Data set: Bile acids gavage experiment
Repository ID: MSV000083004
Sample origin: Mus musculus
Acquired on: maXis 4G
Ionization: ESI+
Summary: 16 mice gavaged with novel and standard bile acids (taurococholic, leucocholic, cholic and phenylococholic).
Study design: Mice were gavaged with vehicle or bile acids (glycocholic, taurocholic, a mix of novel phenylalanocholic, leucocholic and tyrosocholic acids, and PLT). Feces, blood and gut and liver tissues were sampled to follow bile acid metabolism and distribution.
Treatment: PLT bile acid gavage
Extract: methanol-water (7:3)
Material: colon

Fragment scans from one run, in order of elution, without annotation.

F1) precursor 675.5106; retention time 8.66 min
m/z  abundance
133.0889  3
134.0191  4
134.9854  4
147.1077  4
184.0823  3
191.1399  7
192.1390  4
206.0864  4
243.1259  3
249.1657  3
255.1521  5
275.1976  6
288.9083  4
335.2165  7
335.2575  97
336.2528  28
337.2595  5
338.2726  4
339.1331  5
346.1875  4
359.1744  4
361.2736  10
363.2472  100
364.2487  17
459.2854  4
501.2086  5
649.2390  4
673.4808  5

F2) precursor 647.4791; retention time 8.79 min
m/z  abundance
95.0913  5
121.1075  4
131.0752  4
133.0856  4
155.1172  6
174.1416  6
189.0954  4
189.1282  4
198.0854  6
205.1452  5
237.0773  5
237.1079  4
301.2102  5
333.2450  16
333.2813  6
334.2454  7
335.1624  4
335.2525  30
336.2569  7
337.2347  100
338.2309  9
379.2352  4
430.3088  5
442.3407  4
447.3354  4
491.3063  5
644.4685  5
645.4649  5

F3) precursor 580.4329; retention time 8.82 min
m/z  abundance
104.1105  19
135.0083  5
135.1229  6
159.1214  5
177.0569  5
184.0233  5
184.0449  7
184.0750  100
191.1048  6
193.0897  9
197.0901  6
224.1106  6
237.1070  6
240.9214  6
265.2581  5
277.1455  6
277.2037  5
299.1399  6
366.8843  8

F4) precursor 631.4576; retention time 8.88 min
m/z  abundance
73.0280  5
95.0923  6
99.0411  7
104.1106  5
109.1031  6
179.0685  6
205.1381  6
209.0722  5
217.0863  6
218.1222  6
224.1673  6
239.0810  6
277.1494  6
283.2595  6
320.2311  6
327.2246  100
328.2293  16
335.1888  6
351.2402  6
379.2624  6
482.3170  5
485.3635  5
509.2864  6
569.3496  10
628.4904  9
629.4278  10
629.4822  7
631.4515  16

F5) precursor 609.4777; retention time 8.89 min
m/z  abundance
104.1110  10
125.0049  8
131.0842  5
132.0841  5
135.0034  11
145.0878  5
184.0756  36
185.0755  15
203.1429  6
209.0905  5
237.1162  6
238.1324  5
265.0612  5
270.9411  5
293.0985  6
295.1092  6
325.2052  7
327.1502  6
327.2254  100
328.2294  24
333.2741  6
404.2931  6
437.3962  5
507.1780  6
606.4433  5
607.4161  9

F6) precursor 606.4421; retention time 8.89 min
m/z  abundance
104.1099  32
123.0512  6
144.0795  6
184.0735  100
185.0745  10
245.1349  6
258.1090  10
291.1650  6
325.1712  6
327.2243  79
339.2179  12
340.2395  6
388.2486  8
551.3198  5
588.4426  6
603.4249  8
604.4182  7

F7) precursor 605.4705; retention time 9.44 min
m/z  abundance
133.0889  5
135.0825  5
145.0789  5
184.0763  6
185.0774  5
198.9171  5
200.9574  6
235.0754  5
261.1377  5
263.1876  5
302.8312  5
307.2212  27
308.2281  7
309.1178  6
321.2361  25
322.2475  9
342.9174  5
375.3313  5
505.4091  5
512.7496  6
603.4211  9
603.4598  5
605.4780  100

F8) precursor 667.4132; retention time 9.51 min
m/z  abundance
137.1350  5
145.1226  8
149.1307  5
193.1353  7
195.0940  5
199.0918  7
211.0994  7
233.1160  6
311.2997  6
323.1056  5
355.2309  5
383.1581  5
440.2578  5
449.2548  5
599.4298  100
600.4238  33
602.4520  6
617.4360  5
621.4006  14
622.4021  9
665.4956  9

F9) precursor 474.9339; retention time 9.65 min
m/z  abundance
121.0994  4
135.0043  25
181.0809  4
197.0723  4
216.1886  4
230.0934  5
270.9713  14
271.9752  5
291.1177  24
292.1024  5
294.9129  5
347.1322  4
347.1777  100
348.1825  18
359.2406  5
403.2370  69
404.2453  9
417.2458  4
459.2983  26
460.3135  8
472.3677  7
473.3001  5
473.3900  8

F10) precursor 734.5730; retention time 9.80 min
m/z  abundance
135.0061  4
177.1175  11
184.0747  57
185.0736  8
264.2684  28
265.2670  12
272.2633  17
273.2671  9
282.2781  67
283.2795  24
300.2908  29
301.2938  6
314.2672  13
315.2653  7
344.2852  6
361.2838  5
438.2398  10
459.2947  6
506.4919  4
507.4899  6
518.4903  4
536.5035  16
537.4960  8
554.5149  100
555.5128  46
572.5225  53
573.5246  12
731.5480  6

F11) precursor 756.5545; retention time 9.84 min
m/z  abundance
184.0746  100
185.0771  4
756.5580  54

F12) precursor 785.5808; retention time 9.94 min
m/z  abundance
103.0782  7
129.0932  4
133.0879  9
184.0747  100
205.1433  10
216.1340  4
225.0419  5
226.9476  7
232.9047  11
266.1786  5
290.6871  5
300.8955  5
301.8529  6
359.1925  6
368.8897  7
401.2393  4
647.2628  6
650.3585  7
724.5000  5
725.4980  6
781.5573  9
782.4860  6
782.5483  15
782.5743  15
783.4963  7
783.5364  6
783.5811  9
785.5881  22

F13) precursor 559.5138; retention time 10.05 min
m/z  abundance
122.1069  4
139.0414  4
158.9605  4
159.9721  4
175.0434  4
176.1432  4
181.0913  4
197.1193  4
223.0880  6
240.9205  5
280.9128  4
308.9001  5
309.8958  4
489.3721  4
557.4442  8
559.5145  100

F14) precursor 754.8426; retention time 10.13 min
m/z  abundance
133.0878  6
147.1050  6
166.0938  5
173.1031  6
173.1524  7
177.1133  7
182.0244  5
183.0928  5
184.0753  100
191.1312  6
203.1644  5
205.1441  6
213.1078  5
226.9584  7
233.1724  5
259.1685  5
295.1537  5
295.2037  5
315.1891  5
317.2055  9
323.1465  8
374.1991  5
379.2878  5
391.2318  7
415.0894  5
431.2598  4
547.3046  5
752.5360  6

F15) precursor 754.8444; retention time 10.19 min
m/z  abundance
101.0676  5
118.0968  5
129.0970  5
151.0834  5
173.1061  6
177.1098  5
184.0748  100
187.1168  5
191.1304  5
200.1450  6
212.1043  5
213.1140  5
226.9526  6
263.1640  6
270.9745  7
306.8780  5
314.9997  7
381.2386  6
387.2223  5
395.1588  5
395.3024  5
422.2686  5
447.8807  5
494.2855  5
505.2960  6
577.3840  5
714.4498  5
746.9567  5

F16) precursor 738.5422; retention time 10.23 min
m/z  abundance
101.0637  15
133.0695  6
135.0034  10
137.0600  6
169.1259  7
175.0377  5
179.1017  5
181.0922  7
200.1319  8
203.1699  6
205.1488  6
207.1366  6
208.1031  7
226.9539  9
235.1592  9
259.2020  6
270.9793  10
311.1123  6
345.1899  7
403.2192  6
409.2635  7
410.7744  6
424.8908  5
489.3034  7
564.0736  6
589.4906  5
624.5156  6
738.5449  100

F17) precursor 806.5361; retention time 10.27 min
m/z  abundance
86.1100  7
95.0532  7
101.0669  7
104.1128  8
131.1069  7
135.0050  9
146.1163  7
146.9823  32
158.9604  7
184.0744  47
189.1561  7
202.1160  7
206.1478  10
222.1359  7
315.1198  7
403.1994  7
475.4185  8
560.5449  8
601.5251  8
621.4670  13
622.5184  7
624.4951  10
738.5430  100
739.5504  42
740.5320  12
745.4792  21
747.4929  11
804.5536  21

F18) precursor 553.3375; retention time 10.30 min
m/z  abundance
119.0903  6
145.0260  6
179.1032  8
226.9474  10
227.1036  7
235.2027  6
251.0901  5
276.1624  6
282.2714  8
353.1938  5
390.1796  6
425.2234  6
441.2084  8
479.3719  7
497.2738  17
498.2806  10
550.6295  100
551.5699  9
551.6275  48

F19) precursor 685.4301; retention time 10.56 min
m/z  abundance
153.0561  6
175.1154  6
181.0820  10
196.0771  7
209.0792  10
221.1088  10
226.9510  14
265.1376  7
270.9818  6
283.2675  7
295.1483  7
299.0474  7
309.1706  7
322.1744  6
330.2458  7
352.9284  6
367.1561  6
381.1828  7
431.2574  6
435.1202  7
483.2569  6
483.3290  8
533.3420  7
549.2753  6
615.4282  8
683.5190  7
683.6316  7
685.4313  100

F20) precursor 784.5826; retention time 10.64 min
m/z  abundance
104.1078  4
146.9815  14
158.9685  4
177.1099  3
184.0736  100
185.0697  3
186.0787  8
193.0828  6
217.0971  4
226.9562  6
239.1203  4
262.9441  6
265.0951  4
270.9832  5
295.1601  5
310.0295  4
329.9874  4
339.1464  4
352.1465  3
416.8819  4
483.2485  4
500.8452  4
582.8792  4
641.3690  5
646.5349  4
725.5108  8
782.5549  7
784.5792  28

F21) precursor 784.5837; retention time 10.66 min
m/z  abundance
133.0862  9
135.0094  6
175.1307  7
181.0763  5
184.0730  100
186.1220  6
200.0979  5
216.9222  5
221.1221  6
232.9125  9
235.1473  8
242.9164  6
270.9693  6
307.0858  7
341.1524  8
349.1864  5
364.1649  5
369.1888  7
448.0101  8
497.2892  7
512.8638  5
630.7740  7
722.4890  10
780.5552  6
781.5393  14
782.5076  6
782.5596  18
784.5725  35

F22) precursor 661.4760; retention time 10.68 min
m/z  abundance
81.0715  6
101.0727  6
135.0064  7
139.0773  7
222.1145  5
255.1714  6
270.9742  10
275.1233  6
284.0444  5
296.1525  6
313.1985  5
323.1295  5
354.1955  5
361.2582  6
362.9117  5
363.1908  6
421.2653  5
427.1910  5
524.2386  6
525.3896  9
546.3868  6
575.4640  6
576.3589  6
576.4508  8
593.4319  6
659.3992  5
659.5020  7
661.4738  100

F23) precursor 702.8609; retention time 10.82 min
m/z  abundance
117.0961  7
135.0033  11
149.1005  5
158.9671  15
175.1331  7
177.1192  6
181.0849  10
184.0709  24
187.0278  7
193.0719  8
215.1652  6
223.0945  9
226.9495  100
228.9456  6
237.1597  6
251.1205  6
263.1214  7
321.1643  6
351.2126  11
357.2210  7
389.2622  7
409.7624  6
417.2429  7
447.3018  5
455.2455  7
493.3002  7
496.3257  5
631.3985  6

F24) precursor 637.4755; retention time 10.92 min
m/z  abundance
104.9954  5
158.9679  6
175.0395  5
176.0667  8
195.1481  4
223.0748  5
226.9512  53
233.1506  4
241.9135  4
247.0067  5
283.2614  10
291.1531  8
312.3010  6
327.1909  4
352.3353  5
362.9421  5
377.3185  5
429.2304  5
491.2996  6
574.5334  5
577.3853  4
637.4794  100

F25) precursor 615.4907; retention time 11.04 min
m/z  abundance
107.0519  16
134.9812  12
137.0598  18
159.0431  14
161.0990  16
185.0541  12
195.1058  15
197.0838  23
200.9528  13
229.9860  13
237.1103  34
253.0785  12
262.1570  12
274.0742  16
275.1536  12
299.0347  12
326.1346  13
342.0644  13
369.1953  15
425.2184  12
426.2496  11
433.1381  13
443.2158  13
556.5146  12
557.4925  11
613.3828  15
613.4848  100

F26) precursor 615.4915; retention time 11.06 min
m/z  abundance
148.9810  4
149.0267  4
159.1163  5
185.1264  4
209.0736  4
233.1095  5
233.2817  4
235.0875  5
279.1754  4
311.1675  4
323.1197  5
324.2006  12
335.2530  4
487.2139  5
516.3808  4
558.4515  4
613.4760  25
615.4921  100

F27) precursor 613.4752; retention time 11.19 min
m/z  abundance
109.1075  1
122.0408  2
123.0435  2
135.0066  7
147.1283  1
175.0335  2
177.0842  1
181.0852  1
202.9949  1
235.1225  1
236.9417  1
237.1175  2
255.2437  1
267.1186  1
269.2498  1
270.9843  2
271.2725  1
283.2647  3
296.2910  1
297.1171  1
331.2171  2
341.1530  1
355.1862  1
383.2132  1
410.1872  1
481.2325  1
611.4663  3
613.4783  100

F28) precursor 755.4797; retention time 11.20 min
m/z  abundance
137.0987  5
147.0096  6
164.0837  7
184.0753  45
233.1775  8
251.1216  6
254.1022  6
263.1672  10
299.0510  6
320.9550  6
337.2709  9
351.2293  16
387.1092  5
393.2294  5
397.1587  6
474.2580  5
554.2262  7
613.4738  6
617.5117  9
687.4985  100
688.4980  73
689.5203  17
711.3920  10
712.3788  7
752.4940  6

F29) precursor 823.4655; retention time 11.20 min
m/z  abundance
135.0022  6
139.0783  8
158.9662  7
163.0057  6
165.0540  5
193.0817  8
194.1148  5
203.0297  5
219.1075  5
226.9534  10
265.1130  5
311.1485  6
341.1677  5
351.1805  6
351.2280  7
389.2567  7
416.9748  6
425.2438  5
437.2724  5
461.2601  5
465.1876  6
481.2379  5
534.4679  5
617.4551  6
687.3971  5
687.4960  100
688.5001  37
689.5062  15

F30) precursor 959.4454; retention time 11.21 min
m/z  abundance
158.9680  13
161.0210  9
226.9183  5
226.9535  100
228.9990  4
272.2144  4
293.1429  5
294.9316  4
296.1641  6
399.2100  4
430.9037  4
687.4940  28
688.5020  11
957.3856  3

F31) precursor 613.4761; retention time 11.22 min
m/z  abundance
90.9859  1
135.0055  2
137.0600  2
165.0843  1
179.1119  2
183.0719  1
195.1277  1
197.0795  1
206.0542  1
209.1128  1
216.1809  1
223.0866  2
227.0365  1
229.0506  1
251.1316  1
253.1054  1
265.1017  1
269.1301  2
270.9721  3
271.9810  1
301.2130  1
311.2886  1
319.2375  1
344.1022  1
353.1549  1
479.1923  1
611.3355  1
613.4776  100

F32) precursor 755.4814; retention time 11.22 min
m/z  abundance
184.0758  33
195.0360  6
207.1280  7
211.0957  6
226.9466  10
239.1304  6
252.1335  8
279.1590  7
295.1490  10
337.2804  8
351.2289  7
352.2309  8
361.1939  6
373.1915  7
389.2205  5
437.2020  6
637.4619  6
687.4985  100
688.5033  34
689.5146  12
690.4947  11
712.3873  9
753.6224  8

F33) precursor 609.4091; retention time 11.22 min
m/z  abundance
116.0830  26
135.0052  25
137.1313  32
139.0781  23
151.1542  25
177.0929  30
179.0676  35
195.1016  21
200.9520  44
239.2432  23
245.2273  56
252.1337  21
262.2072  23
263.1221  22
263.2422  44
270.9765  100
280.2314  27
283.2599  26
323.1528  22
336.9201  20
353.1552  28
406.9424  42
485.3276  22
489.3918  21
523.4342  27
541.4681  22
559.4810  26
607.4636  28

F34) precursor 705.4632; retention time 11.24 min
m/z  abundance
97.1194  9
133.0838  5
147.0863  5
162.0556  5
163.0362  6
213.1107  5
226.9507  42
231.0484  6
251.0233  6
264.1589  6
281.1354  9
301.2121  11
309.1184  5
326.2197  5
339.1411  5
362.9187  6
405.2450  5
423.1887  8
437.1885  6
471.3839  7
607.4065  9
637.4773  100
638.4788  28
639.4896  7
641.5189  5
663.4340  7
702.3582  5
703.5655  5

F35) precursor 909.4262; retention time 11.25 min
m/z  abundance
89.0693  7
155.1076  5
158.9650  15
193.0872  5
226.9494  100
227.9615  6
228.9605  5
237.1114  5
239.1358  6
293.1386  5
294.9395  17
350.1185  5
373.1862  5
436.1632  6
601.2431  5
637.4878  7
673.9906  5
688.8840  6
788.1210  5
896.9218  5
907.7622  5

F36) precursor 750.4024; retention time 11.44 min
m/z  abundance
131.1119  3
135.0092  6
137.1013  4
186.1245  3
213.1109  8
237.1116  3
251.1351  3
262.1530  3
270.9758  9
277.1813  3
363.2854  3
386.1885  3
421.2496  3
456.8218  3
478.2813  3
503.3690  3
564.3264  3
612.4933  3
622.4907  3
637.4698  3
681.4769  3
709.3821  100
710.3923  48
710.5479  3
711.3784  52
712.3967  15
748.4755  3
748.5718  3

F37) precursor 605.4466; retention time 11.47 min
m/z  abundance
135.0030  4
193.1159  3
194.0862  3
205.0821  4
222.1137  3
237.1153  3
284.1537  3
314.2190  5
316.2371  3
325.2137  8
326.2094  3
336.8701  3
338.8831  3
403.1485  3
475.3450  3
489.2846  4
537.2745  3
603.4308  7
605.4470  100

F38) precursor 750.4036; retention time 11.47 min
m/z  abundance
135.0086  2
140.0425  2
158.9655  3
189.0523  2
226.9536  5
264.1400  2
265.1717  2
270.9783  4
277.0961  3
313.1609  2
353.2149  2
369.2103  2
406.9612  3
413.2125  2
465.1975  2
547.1517  2
592.3771  2
653.3328  3
693.3362  2
694.3491  2
709.2639  3
709.3779  100
710.2129  3
710.3812  45
711.3756  45
712.3712  17
713.3774  4

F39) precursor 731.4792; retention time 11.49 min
m/z  abundance
111.1207  2
123.0467  2
127.1182  2
132.9890  2
148.0892  4
169.9850  3
181.0816  3
194.0605  2
226.9520  4
235.1552  2
238.9763  2
239.0986  2
269.1378  3
307.1756  3
327.2266  2
337.2681  5
338.2798  4
339.2766  3
361.2623  3
417.2529  3
571.4937  3
605.4467  3
663.4916  100
664.4930  41
665.4980  11
687.4118  2
688.4167  2
729.3109  2

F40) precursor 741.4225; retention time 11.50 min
m/z  abundance
139.0830  6
147.0091  6
149.0896  7
175.0002  6
176.0596  6
179.0718  7
193.0834  11
197.0724  7
211.0908  8
221.1136  9
263.1685  5
282.1443  6
307.1571  7
308.9026  7
309.1640  6
321.1611  6
323.1783  7
336.8828  6
369.1831  6
405.3438  8
409.2991  6
459.3518  6
475.2189  8
485.2218  7
553.3286  6
605.4476  100
606.4453  31
607.4485  22

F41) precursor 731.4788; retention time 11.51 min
m/z  abundance
90.9831  3
181.0805  3
226.9514  3
327.2307  6
337.2706  6
359.2473  7
369.1823  2
370.1868  3
383.2565  2
663.3881  2
663.4948  100
664.4950  47
665.4147  2
665.4969  13
666.5099  3

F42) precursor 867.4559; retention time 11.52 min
m/z  abundance
90.9813  12
101.0657  3
137.0606  2
158.9653  53
159.9727  4
205.1242  3
209.0780  3
215.0847  3
226.9504  100
227.9601  6
233.0839  2
238.1571  2
297.1522  5
313.1106  3
319.1454  2
389.1937  2
411.2501  3
495.2375  2
577.3422  3
663.4647  3
663.5078  4
799.6052  3

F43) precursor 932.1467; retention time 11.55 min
m/z  abundance
103.0155  5
226.9491  100
267.1124  5
270.9764  7
278.0596  5
280.1185  7
291.2190  5
292.9612  7
293.1722  6
294.9352  23
373.1629  5
527.3433  5
663.4890  14
664.4915  5
697.9426  5

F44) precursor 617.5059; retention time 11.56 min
m/z  abundance
109.1060  6
123.0845  5
135.0085  16
157.9827  5
175.0380  5
193.0839  8
226.9587  5
237.1091  6
277.0653  5
279.1859  6
367.1072  5
387.1501  5
403.1909  5
481.3012  5
615.3983  5
615.4874  27
615.5777  11
615.7451  5
617.5090  100

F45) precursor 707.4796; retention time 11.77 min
m/z  abundance
135.0184  11
190.0669  6
191.1296  5
227.9549  5
237.1106  8
250.1048  5
251.1226  11
254.1404  8
270.9735  6
272.1255  5
275.1629  5
279.1603  8
295.1507  6
311.1476  7
325.2157  7
337.2834  6
368.1785  5
381.1966  5
394.2262  5
413.2209  6
435.9540  5
551.3308  11
555.3661  6
639.4908  100
640.4965  33
641.5098  10

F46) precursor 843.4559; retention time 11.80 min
m/z  abundance
89.0634  6
90.9801  33
132.1109  5
135.0057  6
158.9670  100
164.0838  6
175.1022  6
181.0881  8
205.1245  5
211.1002  6
226.9509  88
227.0637  5
227.9573  5
239.1302  5
249.1623  5
632.4250  5
639.4999  13
645.3609  5
841.5149  6

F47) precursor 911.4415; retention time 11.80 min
m/z  abundance
136.0174  2
158.9668  15
209.0826  2
226.9516  100
227.9593  2
249.1152  3
266.1960  3
294.9394  11
297.0634  2
325.1596  2
411.2219  2
459.9516  2
466.1232  2
639.5203  5
753.8469  2

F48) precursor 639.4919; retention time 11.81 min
m/z  abundance
95.0941  5
119.0848  5
121.1014  5
133.1050  5
135.0086  4
166.0676  6
173.0175  5
183.0995  5
195.0984  5
221.1185  7
237.1059  13
243.0603  5
250.1194  5
267.1171  9
275.1354  5
283.2607  10
293.1274  5
297.1365  7
298.7682  5
325.1620  5
337.2700  24
338.2843  9
359.0693  4
359.2563  5
365.1964  5
408.2053  4
639.4952  100

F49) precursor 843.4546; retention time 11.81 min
m/z  abundance
90.9814  22
158.9664  71
161.0365  3
162.0568  4
226.9520  100
227.1284  3
227.9565  5
228.9538  4
235.1138  3
251.1203  3
255.1096  3
343.1630  3
455.2635  3
572.5096  3
615.4909  3
639.4963  6
640.4720  3
737.6754  3

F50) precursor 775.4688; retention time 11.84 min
m/z  abundance
105.0989  3
145.0690  2
158.9658  4
162.0544  2
184.0711  4
192.1777  3
209.0758  2
226.9474  3
236.1436  2
263.1674  2
304.2342  4
355.1862  2
359.2520  7
411.2227  2
432.2469  2
439.2146  2
447.2222  2
450.2601  2
473.3889  2
573.4755  2
639.3588  3
639.4016  6
639.4937  100
639.5879  2
640.4980  26
641.5107  12
773.5520  3

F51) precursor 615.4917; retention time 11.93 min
m/z  abundance
136.0099  5
137.0597  5
147.1090  6
149.1319  5
163.0035  5
181.1659  4
253.0886  4
253.1366  5
265.1557  5
279.1872  7
348.8996  5
569.3690  6
613.3197  5
613.5044  10
613.5652  4
615.4927  100
